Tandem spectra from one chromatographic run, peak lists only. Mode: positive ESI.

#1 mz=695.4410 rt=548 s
{"ms2": [[665.977, 25], [658.069, 49], [655.831, 21], [650.285, 24], [642.163, 38], [557.207, 30], [532.206, 24], [529.239, 24], [476.154, 25], [474.262, 100], [438.210, 36], [417.214, 24], [412.202, 23], [387.211, 31], [381.166, 35], [367.150, 33], [366.165, 42], [364.267, 21], [358.156, 24], [327.159, 21], [321.207, 24], [316.693, 29], [224.129, 23], [171.006, 21]]}

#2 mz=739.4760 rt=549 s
{"ms2": [[739.480, 100], [725.156, 4], [723.478, 4], [721.352, 4], [718.357, 4], [713.379, 4], [694.109, 4], [690.025, 11], [677.824, 5], [667.483, 4], [653.848, 4], [628.997, 5], [624.299, 4], [581.317, 4], [578.215, 7], [571.129, 6], [570.050, 4], [561.154, 5], [518.715, 5], [508.144, 4], [478.318, 6], [459.276, 6], [415.225, 5], [379.211, 7], [312.160, 5], [164.916, 5]]}

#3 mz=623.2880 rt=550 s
{"ms2": [[623.295, 100], [614.656, 3], [608.987, 5], [605.312, 3], [588.523, 3], [583.241, 3], [578.296, 3], [570.376, 5], [565.152, 2], [561.306, 2], [561.282, 4], [541.094, 3], [531.768, 3], [525.276, 4], [524.311, 4], [509.313, 3], [497.271, 3], [493.091, 3], [490.054, 3], [477.263, 6], [451.055, 5], [409.339, 2], [353.170, 3], [345.265, 2], [340.120, 4], [291.122, 2], [231.129, 3], [140.069, 2], [138.055, 4], [133.086, 2]]}

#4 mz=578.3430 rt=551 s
{"ms2": [[560.265, 50], [560.190, 58], [558.204, 68], [543.286, 40], [539.304, 58], [537.152, 38], [533.175, 36], [528.300, 42], [490.328, 36], [478.266, 44], [468.569, 74], [455.230, 68], [408.885, 40], [407.947, 68], [393.156, 46], [333.147, 36], [331.146, 36], [321.197, 60], [319.223, 38], [309.164, 36], [301.083, 100], [290.199, 56], [287.024, 48], [196.134, 40], [178.125, 46]]}

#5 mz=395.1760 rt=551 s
{"ms2": [[359.224, 100], [355.117, 52], [337.150, 69], [309.167, 48], [292.813, 44], [288.157, 90], [267.196, 44], [259.178, 62], [255.144, 58], [255.130, 46], [237.080, 37], [209.135, 79], [208.069, 52], [203.135, 37], [195.113, 37], [194.043, 56], [190.041, 67], [183.034, 42], [163.080, 42], [149.139, 50], [145.115, 37], [141.094, 48], [128.040, 52], [123.049, 75], [123.040, 40], [107.019, 54], [105.064, 50], [100.087, 37], [57.037, 67]]}

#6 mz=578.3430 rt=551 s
{"ms2": [[561.387, 52], [561.291, 55], [556.832, 100], [549.338, 50], [549.304, 43], [544.322, 57], [539.022, 90], [538.175, 43], [537.266, 50], [502.232, 55], [501.343, 45], [492.350, 52], [482.983, 45], [478.410, 48], [465.336, 43], [463.252, 48], [422.723, 45], [403.271, 67], [399.890, 43], [399.285, 48], [380.298, 48], [350.121, 55], [349.086, 62], [341.241, 67], [333.146, 45], [320.217, 43], [305.106, 79], [301.072, 93], [283.111, 64], [253.070, 48], [250.117, 45], [227.123, 43]]}

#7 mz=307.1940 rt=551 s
{"ms2": [[293.216, 71], [293.186, 37], [290.109, 41], [289.090, 55], [277.173, 39], [265.159, 100], [264.165, 37], [261.080, 35], [240.829, 35], [222.160, 76], [220.921, 57], [209.179, 51], [198.049, 35], [186.132, 43], [177.122, 59], [174.011, 41], [167.107, 41], [161.083, 74], [159.090, 71], [149.135, 41], [147.076, 47], [99.045, 37], [98.985, 94], [77.044, 45]]}

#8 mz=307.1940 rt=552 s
{"ms2": [[290.119, 100], [289.271, 26], [289.116, 13], [282.276, 16], [278.169, 13], [275.120, 14], [275.083, 29], [266.164, 19], [265.174, 15], [265.119, 15], [249.148, 16], [237.163, 15], [237.120, 34], [233.862, 14], [225.083, 23], [219.169, 13], [216.186, 13], [212.098, 13], [211.062, 13], [209.094, 13], [208.026, 13], [207.074, 19], [199.114, 13], [195.067, 20], [191.174, 14], [189.089, 30], [184.886, 68], [179.106, 13], [162.092, 14], [156.890, 15], [140.902, 13], [137.137, 17], [134.037, 26], [131.003, 17], [111.082, 15], [98.986, 14]]}

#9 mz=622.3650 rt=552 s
{"ms2": [[596.794, 56], [592.809, 49], [590.368, 74], [584.423, 56], [583.300, 65], [573.395, 100], [554.369, 47], [546.125, 42], [539.084, 44], [461.220, 42], [436.270, 47], [394.957, 77], [348.257, 49], [321.156, 51], [285.184, 93], [229.150, 42], [175.130, 49], [109.104, 56], [106.958, 56], [99.049, 51]]}

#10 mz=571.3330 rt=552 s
{"ms2": [[571.330, 100], [545.207, 22], [491.201, 17], [473.361, 27], [449.100, 16], [448.907, 18], [416.891, 16], [409.224, 20], [401.069, 20], [400.010, 22], [397.172, 19], [368.909, 29], [339.294, 21], [325.143, 17], [316.167, 67], [311.230, 16], [294.210, 21], [283.984, 16], [282.085, 18], [269.212, 22], [262.160, 17], [247.141, 23], [218.101, 21], [206.184, 27], [202.122, 16], [184.070, 22], [172.124, 27], [147.079, 19], [142.153, 23], [133.088, 31], [133.083, 15], [69.047, 33]]}

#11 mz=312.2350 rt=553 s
{"ms2": [[312.233, 43], [296.065, 43], [281.048, 57], [279.203, 72], [278.069, 67], [264.138, 59], [257.077, 61], [253.119, 67], [253.111, 54], [243.190, 54], [241.144, 46], [232.049, 46], [227.058, 96], [225.131, 64], [225.120, 43], [216.037, 41], [215.184, 41], [211.147, 43], [211.055, 46], [207.077, 43], [201.058, 100], [181.054, 63], [179.071, 48], [169.099, 52], [166.985, 43], [164.056, 57], [151.063, 54], [149.055, 43], [128.065, 76], [119.087, 43], [119.078, 63], [99.045, 48], [93.072, 43], [85.032, 43], [83.085, 54], [65.044, 52]]}

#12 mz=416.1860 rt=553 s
{"ms2": [[399.290, 17], [376.283, 13], [376.234, 18], [376.112, 15], [375.216, 13], [357.149, 13], [334.852, 100], [334.237, 35], [317.220, 18], [301.151, 23], [299.169, 13], [277.222, 17], [261.934, 18], [260.996, 14], [258.156, 16], [257.885, 12], [250.131, 13], [247.129, 12], [235.079, 13], [225.154, 12], [212.149, 18], [179.101, 17], [162.138, 21], [142.046, 21], [134.067, 12], [105.031, 18], [103.988, 12], [93.069, 12], [85.034, 25], [57.034, 15]]}

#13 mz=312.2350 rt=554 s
{"ms2": [[296.069, 36], [294.154, 27], [281.061, 29], [271.220, 82], [271.211, 100], [252.146, 34], [244.096, 29], [242.172, 30], [241.116, 72], [239.128, 29], [231.036, 27], [220.151, 26], [218.124, 26], [212.138, 26], [209.100, 26], [207.127, 42], [198.223, 36], [197.057, 29], [193.054, 30], [186.133, 26], [184.092, 45], [176.084, 45], [168.081, 29], [161.138, 55], [158.098, 30], [148.079, 26], [148.048, 26], [140.083, 29], [131.093, 47], [125.091, 26], [121.064, 26], [109.098, 42], [108.093, 36], [84.960, 29], [84.091, 29], [81.070, 29]]}

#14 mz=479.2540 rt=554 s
{"ms2": [[477.521, 6], [461.325, 5], [461.259, 5], [444.302, 15], [439.255, 6], [439.227, 10], [433.158, 5], [421.241, 5], [404.234, 6], [393.069, 5], [391.251, 7], [389.983, 7], [387.215, 5], [384.233, 5], [378.231, 5], [374.217, 8], [372.231, 25], [371.220, 100], [359.257, 7], [357.210, 6], [357.176, 16], [349.158, 6], [323.158, 6], [307.139, 6], [291.071, 6], [283.061, 7], [281.191, 12], [281.115, 11], [265.252, 7], [252.987, 4], [252.112, 7], [250.309, 5], [243.178, 4], [237.190, 5], [184.081, 11], [89.060, 4]]}

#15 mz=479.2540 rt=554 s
{"ms2": [[471.223, 8], [462.365, 8], [462.343, 13], [462.250, 11], [438.213, 9], [434.226, 21], [433.286, 9], [424.688, 13], [421.252, 10], [421.238, 9], [419.301, 8], [416.208, 18], [407.334, 13], [398.183, 9], [398.080, 14], [372.224, 18], [371.224, 100], [366.728, 9], [366.151, 9], [351.139, 67], [348.978, 11], [338.804, 9], [335.177, 13], [322.073, 8], [302.350, 10], [301.146, 16], [295.268, 10], [295.238, 11], [279.186, 8], [206.958, 8], [197.191, 15], [191.102, 8], [188.881, 8], [164.927, 15], [156.074, 11], [127.074, 7]]}

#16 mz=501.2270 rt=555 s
{"ms2": [[483.313, 16], [461.258, 32], [461.139, 17], [460.254, 18], [457.333, 17], [431.294, 13], [420.246, 16], [420.125, 29], [419.122, 26], [419.108, 35], [398.970, 30], [385.727, 18], [379.309, 17], [369.111, 13], [358.155, 13], [357.150, 17], [357.132, 15], [355.090, 15], [331.192, 15], [331.171, 13], [315.171, 22], [274.147, 13], [266.215, 16], [256.193, 16], [250.803, 13], [223.096, 14], [216.151, 13], [211.088, 16], [210.094, 71], [210.086, 100], [165.093, 12], [123.045, 20], [123.039, 32], [118.089, 13], [115.080, 12], [110.032, 15]]}

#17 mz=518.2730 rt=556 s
{"ms2": [[479.848, 7], [460.256, 37], [459.268, 42], [459.245, 67], [437.096, 7], [406.232, 6], [395.213, 16], [391.308, 21], [391.208, 11], [389.190, 7], [364.182, 21], [363.183, 100], [358.160, 7], [349.179, 18], [331.159, 27], [318.145, 19], [317.163, 7], [317.141, 32], [304.163, 14], [303.174, 7], [303.156, 27], [289.155, 12], [276.175, 15], [275.168, 8], [257.122, 23], [254.240, 6], [253.125, 6], [232.141, 22], [230.128, 8], [229.120, 10], [195.104, 9], [163.075, 7], [127.075, 9], [127.068, 8], [104.111, 26], [101.062, 10]]}

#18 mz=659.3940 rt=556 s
{"ms2": [[641.369, 36], [639.048, 50], [601.376, 32], [578.442, 100], [578.341, 36], [577.055, 70], [574.178, 37], [543.381, 32], [533.109, 32], [429.221, 32], [424.255, 45], [413.190, 70], [373.147, 61], [359.154, 32], [340.746, 68], [326.258, 37], [325.135, 66], [281.191, 50], [221.144, 39], [221.120, 32], [195.059, 37], [151.046, 57]]}

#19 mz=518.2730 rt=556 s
{"ms2": [[501.309, 27], [497.853, 10], [477.256, 19], [477.119, 8], [460.256, 19], [459.249, 83], [459.222, 11], [450.182, 11], [409.045, 13], [396.156, 23], [395.213, 13], [392.154, 11], [378.201, 10], [367.207, 12], [363.178, 100], [353.135, 9], [351.145, 8], [349.172, 25], [345.185, 15], [345.172, 11], [335.185, 13], [331.154, 35], [321.185, 23], [317.138, 33], [313.151, 9], [303.161, 44], [299.129, 14], [290.140, 10], [289.143, 29], [275.165, 15], [257.125, 14], [235.136, 11], [232.129, 9], [230.127, 13], [183.124, 9], [104.109, 30]]}

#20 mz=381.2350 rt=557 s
{"ms2": [[364.299, 34], [341.353, 32], [341.214, 32], [341.197, 75], [341.094, 34], [340.108, 43], [322.183, 34], [296.150, 45], [259.073, 36], [249.113, 48], [221.905, 73], [215.136, 34], [213.098, 45], [213.081, 88], [202.125, 34], [193.134, 46], [186.001, 36], [171.033, 66], [143.089, 45], [127.045, 100], [85.031, 39]]}

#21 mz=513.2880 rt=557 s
{"ms2": [[513.287, 8], [496.355, 10], [496.188, 9], [495.375, 8], [473.233, 13], [471.330, 10], [452.186, 8], [426.193, 8], [423.182, 8], [404.897, 7], [396.753, 17], [392.181, 7], [392.159, 16], [392.145, 8], [389.842, 8], [374.120, 8], [359.206, 10], [351.257, 12], [351.174, 8], [351.127, 100], [351.100, 10], [322.209, 8], [315.194, 7], [296.201, 7], [293.200, 8], [278.178, 7], [273.191, 8], [213.206, 16], [209.078, 10], [207.136, 8], [202.153, 7], [195.186, 16], [133.085, 11]]}

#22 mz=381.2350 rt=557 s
{"ms2": [[364.322, 54], [341.219, 58], [341.209, 47], [341.186, 49], [341.155, 89], [335.187, 54], [334.205, 59], [307.814, 70], [299.983, 65], [298.208, 57], [291.227, 73], [287.202, 68], [283.165, 54], [277.894, 54], [261.114, 62], [259.159, 54], [254.891, 49], [254.165, 70], [215.073, 51], [214.162, 49], [214.022, 89], [207.105, 100], [198.083, 70], [189.131, 57], [167.126, 57], [115.056, 73], [95.088, 65], [93.036, 57]]}

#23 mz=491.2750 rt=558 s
{"ms2": [[428.139, 7], [410.128, 100], [409.094, 5], [369.106, 6], [292.212, 5], [246.088, 6]]}

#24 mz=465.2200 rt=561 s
{"ms2": [[448.336, 26], [447.204, 29], [442.743, 27], [425.116, 32], [407.227, 33], [405.234, 27], [404.213, 36], [402.195, 26], [384.792, 26], [383.164, 38], [383.140, 64], [379.228, 47], [357.153, 100], [357.138, 30], [343.850, 27], [337.153, 40], [323.232, 30], [323.118, 30], [284.292, 25], [273.149, 26], [265.220, 26], [248.840, 29], [245.107, 25], [242.938, 36], [223.134, 33], [217.128, 38], [199.088, 29], [197.050, 51], [184.069, 25], [175.108, 25], [170.997, 27], [167.124, 25], [137.130, 26], [136.077, 27], [119.088, 33], [74.094, 27]]}

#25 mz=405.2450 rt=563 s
{"ms2": [[365.154, 18], [365.137, 100], [346.352, 5], [265.135, 5], [236.146, 8], [225.152, 5], [205.128, 6], [161.120, 5]]}

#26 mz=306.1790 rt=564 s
{"ms2": [[292.133, 14], [290.126, 100], [290.109, 18], [275.094, 32], [270.242, 20], [265.157, 14], [265.090, 18], [263.161, 8], [261.076, 33], [260.159, 15], [249.145, 9], [249.123, 15], [246.233, 10], [244.087, 9], [243.214, 10], [237.126, 9], [231.030, 8], [227.188, 12], [223.084, 20], [219.117, 11], [218.140, 12], [211.116, 11], [207.123, 17], [203.178, 9], [194.089, 9], [193.113, 9], [186.096, 11], [179.075, 10], [176.148, 10], [149.884, 9], [145.096, 8], [145.067, 11], [121.058, 10], [119.085, 12], [109.099, 8], [93.059, 10]]}

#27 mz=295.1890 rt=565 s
{"ms2": [[281.052, 34], [280.131, 93], [278.201, 56], [278.115, 32], [277.272, 32], [268.172, 49], [259.154, 59], [249.147, 46], [245.231, 87], [242.085, 30], [238.124, 34], [227.179, 35], [227.144, 31], [224.156, 42], [211.078, 35], [210.050, 35], [209.099, 37], [203.180, 70], [202.134, 44], [199.031, 44], [196.064, 38], [193.100, 42], [190.174, 48], [181.880, 35], [163.152, 56], [157.091, 31], [147.111, 34], [147.083, 52], [135.119, 68], [135.092, 45], [107.088, 32], [97.065, 69], [93.071, 44], [84.962, 41], [83.047, 32], [81.070, 100]]}

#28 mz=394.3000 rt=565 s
{"ms2": [[297.264, 11], [296.260, 100], [214.255, 11], [100.041, 12]]}

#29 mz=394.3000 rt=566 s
{"ms2": [[358.360, 4], [354.243, 4], [311.992, 5], [297.260, 22], [296.278, 15], [296.259, 100], [263.172, 4], [214.252, 7], [100.047, 9], [100.040, 7], [88.015, 4], [69.073, 4]]}

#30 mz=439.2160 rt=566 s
{"ms2": [[428.473, 4], [421.233, 4], [410.656, 4], [410.222, 21], [410.202, 37], [399.193, 5], [395.199, 9], [384.206, 19], [383.184, 23], [358.157, 17], [358.140, 11], [357.150, 100], [327.129, 4], [297.061, 6], [264.946, 6], [229.149, 8], [216.115, 16], [203.105, 9], [177.114, 13], [143.007, 8], [133.085, 15], [109.105, 5], [89.063, 48]]}

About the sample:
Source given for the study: cover crops
Preparation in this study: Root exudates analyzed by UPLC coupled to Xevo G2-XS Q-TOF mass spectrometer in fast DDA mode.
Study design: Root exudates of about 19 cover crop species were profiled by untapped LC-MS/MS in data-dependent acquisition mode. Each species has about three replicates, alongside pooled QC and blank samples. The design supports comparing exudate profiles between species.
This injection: material: root exudate
Title: CoverCrop RootExudates LCMS/MS DDA
